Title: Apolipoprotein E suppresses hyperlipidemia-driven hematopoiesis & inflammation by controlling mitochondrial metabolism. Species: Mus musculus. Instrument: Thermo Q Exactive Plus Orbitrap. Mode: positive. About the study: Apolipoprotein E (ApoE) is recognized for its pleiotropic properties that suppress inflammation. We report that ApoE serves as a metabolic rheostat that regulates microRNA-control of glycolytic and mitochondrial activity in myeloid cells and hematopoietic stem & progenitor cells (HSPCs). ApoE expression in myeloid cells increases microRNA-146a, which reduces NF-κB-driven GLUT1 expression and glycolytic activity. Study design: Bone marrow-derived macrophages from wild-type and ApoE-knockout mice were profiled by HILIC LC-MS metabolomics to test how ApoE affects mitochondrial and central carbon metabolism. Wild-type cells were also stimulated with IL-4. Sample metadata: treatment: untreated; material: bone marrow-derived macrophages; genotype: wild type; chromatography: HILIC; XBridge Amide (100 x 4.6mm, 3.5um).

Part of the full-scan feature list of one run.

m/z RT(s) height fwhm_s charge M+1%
269.0221 649 8.0e5 127 - -
527.4898 649 5.2e5 33 - -
104.9530 649 5.0e5 11 - -
268.9705 649 5.0e5 73 - -
104.9799 649 4.6e5 46 - -
108.2497 649 4.5e5 127 - -
682.0198 649 4.1e5 24 - -
409.1619 649 4.0e5 36 - -
66.4441 649 2.4e5 125 - -
105.0822 649 2.4e5 36 - -
432.6709 649 2.3e5 44 - -
588.0387 650 1.1e6 11 - -
790.4906 650 6.6e5 21 2 53
269.1610 650 6.4e5 15 - -
752.0423 650 6.1e5 13 - -
674.5258 650 4.1e5 7 - -
834.0451 650 3.9e5 11 - -
207.1594 650 2.6e5 26 - -
64.0695 650 2.5e5 39 - -
105.1048 650 2.2e5 24 - -
76.4792 650 1.8e5 49 - -
105.0387 652 8.8e5 29 - -
885.0201 652 6.7e5 31 - -
596.9603 652 5.5e5 8 - -
721.5184 652 3.5e5 29 - -
432.9732 654 1.3e6 129 - -
702.9733 654 1.1e6 51 1 18
456.9656 654 8.5e5 46 - -
146.0128 654 5.8e5 33 - -
609.4911 654 4.9e5 26 - -
350.7574 654 3.5e5 125 - -
500.9918 654 3.5e5 46 - -
691.4944 654 3.2e5 42 - -
846.0244 654 2.8e5 18 - -
474.5075 654 2.7e5 11 - -
269.0180 655 1.2e6 54 - -
620.9709 655 1.2e6 49 1 17
75.4438 655 1.1e6 34 - -
84.5550 655 7.0e5 39 - -
105.0471 655 6.7e5 44 - -
